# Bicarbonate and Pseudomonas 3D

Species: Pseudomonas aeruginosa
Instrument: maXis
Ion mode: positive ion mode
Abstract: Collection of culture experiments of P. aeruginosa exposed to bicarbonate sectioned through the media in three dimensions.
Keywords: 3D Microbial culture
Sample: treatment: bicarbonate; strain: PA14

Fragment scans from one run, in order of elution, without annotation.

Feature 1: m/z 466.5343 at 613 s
large (>10%): 466.5344, 464.4074, 242.2831. small (<10%): 448.4152, 433.3940, 421.2397, 411.3601, 377.2991, 375.3210, 353.1384, 304.2675, 278.2243, 270.3204, 260.1556, 223.1722, 217.2052, 184.0707, 150.1024, 135.0797, 99.1093, 87.0781, 85.0972.

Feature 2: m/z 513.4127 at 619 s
large (>10%): 513.4131, 511.5646, 510.5602, 493.5543, 492.5489. small (<10%): 510.0668, 333.2808, 318.8097, 287.3094, 285.2880, 282.3131, 267.2897, 258.2786, 256.2653, 255.2900, 245.2334, 211.1488, 189.1185, 174.1042, 161.1004, 149.1315, 109.1001.

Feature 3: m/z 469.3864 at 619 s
large (>10%): 469.3862, 467.5375, 466.5360. small (<10%): 466.4923, 448.4198, 417.0078, 337.1823, 314.1701, 312.2844, 254.2429, 243.2917, 200.2055, 185.1295, 175.1470, 172.1136, 172.0226, 151.1100, 123.1081, 116.0549, 107.0840, 102.0700, 101.0703.

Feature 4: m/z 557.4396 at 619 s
large (>10%): 557.4409, 555.5084, 555.4422, 512.2914, 499.4427, 474.4424, 444.1114, 398.3184, 374.1246, 359.0540, 357.2183, 301.1310, 244.1544, 244.1109, 208.1354, 188.0784, 184.0735, 164.1091, 124.0804, 123.0816, 118.0874, 109.0997.

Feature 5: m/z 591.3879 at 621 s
large (>10%): 591.3884, 589.4248, 589.1816, 553.1014, 536.3309, 470.3636, 420.1511, 419.2674, 367.3118, 338.2706, 337.2755, 321.1990, 319.1609, 318.1673, 313.2741, 285.1300, 213.0721, 211.0605, 193.0548, 185.0780, 124.0864, 101.0722.

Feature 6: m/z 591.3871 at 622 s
large (>10%): 591.3851, 589.4333, 588.5092, 481.2793, 479.2607, 427.1745, 267.1269, 263.1135, 243.0186, 213.0733, 211.0643, 147.1121, 83.0612, 75.9896. small (<10%): 589.5167, 279.1533, 277.0649, 253.2161, 250.2830, 139.0780, 101.0665, 89.0555.

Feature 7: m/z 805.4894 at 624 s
large (>10%): 803.5315, 731.4056, 675.3491, 619.2917, 581.2410, 564.2361, 563.2249, 529.3236, 528.3024, 527.3002, 511.5402, 490.2760, 473.2327, 472.2422, 471.2384, 461.4096, 416.1796, 415.2559, 415.1787, 404.9870, 205.1202, 184.0740.

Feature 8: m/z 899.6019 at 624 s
large (>10%): 899.5995, 219.1735. small (<10%): 895.6121, 792.5966, 791.5673, 763.4889, 681.4241, 641.4409, 575.4299, 574.4147, 565.3561, 515.3326, 509.2813, 413.3017, 330.3188, 320.1526, 311.1332, 276.9956, 261.1891, 220.1752, 206.1270, 199.1830.

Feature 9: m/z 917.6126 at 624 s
large (>10%): 750.4288, 732.4186, 731.4093, 694.3690, 693.3636, 675.3536, 638.3047, 637.3013, 619.2891, 583.3668, 582.2427, 581.2376, 564.2328, 563.2275, 528.3043, 527.3015, 472.2412, 471.2391, 416.1786, 415.1765, 259.1677. small (<10%): 676.3594.

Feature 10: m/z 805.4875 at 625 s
large (>10%): 676.3678, 675.3457, 621.3475, 619.2908, 581.2324, 563.2238, 528.3022, 527.2995, 473.2396, 471.2364, 416.1773, 415.1740, 394.7992, 374.2628, 324.1924, 283.9936, 282.2908, 213.1029, 184.1031, 184.0722, 149.0601, 98.1361.

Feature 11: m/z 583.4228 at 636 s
large (>10%): 581.4542, 337.2232, 287.1780, 264.2682, 260.1606, 227.0795, 226.0795, 225.0759, 211.0997, 208.0711, 207.0641, 203.1074, 197.0799, 189.0584, 180.0717, 179.0703, 161.0585, 151.0725, 133.0590, 107.0847. small (<10%): 190.0546, 181.1001.

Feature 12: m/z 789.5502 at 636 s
large (>10%): 789.5457, 787.5472, 621.3925, 617.5157, 547.2830, 517.3791, 483.3948, 309.1076, 305.1712, 304.2748, 279.0915, 274.1580, 271.2299, 239.0840, 209.0828, 208.1099, 189.0830, 185.0771, 184.0715, 174.0176, 125.0011, 97.0989.

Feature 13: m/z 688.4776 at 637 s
large (>10%): 688.4767, 686.4623, 631.4147, 628.4474, 626.4398, 577.3694, 576.3336, 551.5135, 516.3270, 438.2914, 325.1643, 308.1465, 269.1012, 251.0899, 241.0717, 224.0643, 205.0859, 93.0656. small (<10%): 639.5601, 628.5126, 433.3987, 308.1862.

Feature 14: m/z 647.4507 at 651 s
large (>10%): 647.4510, 535.3204, 254.0742. small (<10%): 577.3577, 483.1563, 423.2001, 383.8214, 375.3094, 305.2149, 291.2241, 288.2230, 282.2735, 280.1507, 279.0837, 275.2020, 268.1904, 265.2687, 264.2657, 261.0830, 256.2238, 241.0920, 207.0612.

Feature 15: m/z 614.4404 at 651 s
large (>10%): 614.4397, 548.5527, 504.3095, 503.3157, 502.3128, 342.1497, 211.0880, 204.1482, 176.0794. small (<10%): 396.1747, 345.1012, 343.3088, 337.3061, 335.2507, 329.1997, 321.1989, 279.2531, 228.2010, 165.1701, 151.1074, 138.9046, 118.0816.

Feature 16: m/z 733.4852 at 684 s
large (>10%): 733.4824, 731.5225, 683.6736, 674.4724, 673.4683, 621.3851, 621.3474, 617.4028, 591.5362, 545.4482, 488.4518, 435.2713, 345.1793, 339.1821, 323.1583, 304.1606, 297.0932, 279.0808, 264.2690, 184.0743, 123.1148, 117.0873.

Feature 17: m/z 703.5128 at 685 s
large (>10%): 703.5134, 184.0729. small (<10%): 701.4402, 594.4156, 591.3864, 569.2992, 550.4498, 428.2947, 415.2237, 370.9173, 338.9147, 328.1441, 305.9414, 279.1936, 265.1815, 253.0718, 245.1214, 236.0631, 209.0760, 200.8558, 181.0520, 164.1983.

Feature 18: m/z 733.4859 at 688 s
large (>10%): 733.4891, 673.4626, 591.5362, 279.0884, 218.0796. small (<10%): 730.5986, 730.5223, 729.5567, 675.5020, 674.9648, 674.4665, 543.4725, 474.9540, 394.2668, 354.1672, 301.1383, 298.1564, 297.0969, 266.1246, 264.2633, 257.1001, 235.0932.

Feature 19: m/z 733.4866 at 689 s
large (>10%): 733.4899, 673.4688, 561.3401, 297.0973, 279.0859, 264.2682, 184.0717. small (<10%): 730.5284, 674.4763, 618.4080, 617.3887, 518.3255, 436.2719, 421.3062, 373.2455, 298.1034, 247.1677, 243.1682, 239.0954, 231.0995, 208.1071, 207.1007.

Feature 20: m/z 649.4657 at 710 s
large (>10%): 649.4627, 647.4487, 615.5090, 589.4509, 581.3926, 536.3300, 535.3325, 492.5155, 477.3227, 435.3754, 428.1720, 305.1671, 287.1469, 269.0708, 264.2653, 255.0580, 249.0713, 231.0783, 228.2316, 213.0793, 172.1142, 117.0294.

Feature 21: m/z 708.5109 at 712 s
large (>10%): 664.4587, 663.4551, 609.3967, 608.3948, 607.3917, 553.3301, 552.3306, 551.3295, 496.2647, 495.2671. small (<10%): 705.8220, 687.5703, 665.4608, 610.4072, 554.3498, 553.4142, 497.2723, 440.2652, 439.2021, 290.6848, 184.0723, 183.8441.

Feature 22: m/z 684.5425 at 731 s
large (>10%): 682.5172, 669.5173, 666.4759, 664.4672, 608.4005, 552.3310, 496.2615, 431.1013, 430.0834, 418.1416, 384.0910, 355.2191, 271.2630, 255.0071, 243.0936, 226.0746, 225.0757, 215.2356, 196.8672, 179.0650, 167.0560, 141.1230.

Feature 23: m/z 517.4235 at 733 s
large (>10%): 517.4296, 515.4515, 515.3589, 515.1500, 514.5724, 514.5408, 457.0750, 441.8204, 383.1848, 363.1878, 361.3453, 346.1855, 233.0743, 219.1205, 216.0681, 211.0947, 176.0828, 172.1328, 161.1338, 137.0605, 124.0862, 123.0865.

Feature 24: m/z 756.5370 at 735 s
large (>10%): 756.5360, 320.1508. small (<10%): 696.5004, 644.4150, 601.4862, 552.3165, 471.1056, 365.2272, 349.2346, 339.1671, 283.1097, 275.1527, 265.1037, 264.1336, 260.1621, 255.0892, 246.1493, 221.1398, 219.0607, 201.1262, 167.0969, 93.0674.

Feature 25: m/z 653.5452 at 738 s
large (>10%): 467.3497, 463.4575, 355.2053, 340.2921, 339.2881, 337.2044, 282.1393, 275.2749, 265.1256, 264.2663, 264.1242, 262.1131, 243.0856, 226.0901, 225.1226, 225.0751, 207.0649, 191.1167, 190.1205, 189.0518, 132.0863, 110.1049.

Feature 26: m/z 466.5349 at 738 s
large (>10%): 466.5330, 287.1725, 254.2489. small (<10%): 464.4681, 464.2954, 447.3726, 433.6637, 410.4541, 373.2603, 369.2311, 353.3183, 303.3014, 242.2791, 216.1083, 184.0710, 177.1760, 158.0771, 149.0208, 137.1328, 109.0913, 100.0736, 93.0695.

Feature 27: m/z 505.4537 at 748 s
large (>10%): 503.4579, 467.3887, 467.2340, 459.4724, 459.3503, 325.2081, 310.3092, 307.2564, 303.7993, 290.9524, 280.1936, 270.3130, 268.3008, 263.1617, 235.0512, 233.1519, 207.1181, 164.0070, 156.0761, 149.1296, 125.0853, 108.0101.

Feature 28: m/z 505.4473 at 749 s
large (>10%): 503.4443, 503.4010, 503.3359, 503.3047, 469.1736, 448.3582, 445.3007, 359.3356, 335.4062, 304.2635, 279.1064, 268.3202, 264.2752, 251.0789, 237.0992, 226.2439, 221.1925, 157.1108, 149.0931, 124.0899, 97.0988, 95.0801.

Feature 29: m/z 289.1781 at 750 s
large (>10%): 287.2343, 191.1415, 189.0764, 188.0711, 176.0676, 175.0609, 147.0667, 146.0575, 91.0515. small (<10%): 278.8252, 227.2025, 217.1059, 202.0827, 187.0566, 167.0765, 166.0939, 165.1294, 162.0556, 136.0404, 130.0666, 122.0715, 88.0176.

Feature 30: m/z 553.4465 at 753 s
large (>10%): 551.6262, 551.4961, 550.6300, 374.2467, 365.2341, 302.1660, 282.2747, 268.3044, 254.2845, 245.1923, 231.1830, 220.1734, 211.1511, 199.0575, 182.0509, 181.0499, 153.0538, 126.0520, 124.0868, 113.1351, 109.0623, 102.0657.

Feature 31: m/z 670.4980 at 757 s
large (>10%): 670.4975, 558.3718, 447.2648, 446.2506. small (<10%): 667.5245, 667.3967, 559.3756, 488.2289, 487.4123, 399.2767, 385.1643, 361.0812, 337.2059, 334.1249, 303.1264, 279.1388, 277.1497, 276.1281, 233.0114, 221.0795, 174.1254, 145.0955.

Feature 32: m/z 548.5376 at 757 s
large (>10%): 546.4684, 546.3993, 458.2316, 441.2900, 415.2780, 387.0899, 351.1746, 345.3580, 298.3508, 296.1826, 291.2464, 277.1663, 264.2628, 253.2498, 250.2567, 247.1095, 191.1760, 174.0219, 149.0296, 106.0682, 101.0723, 95.0856.

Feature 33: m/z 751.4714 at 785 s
large (>10%): 748.4926, 619.6497, 617.5121, 616.4987, 615.4969, 601.1503, 541.4026, 399.0687, 390.1488, 296.8930, 269.1878, 256.9118, 255.0513, 225.0711, 202.2217, 184.0694, 181.0494, 165.1217, 162.9551, 156.8746, 124.0844, 98.9156.
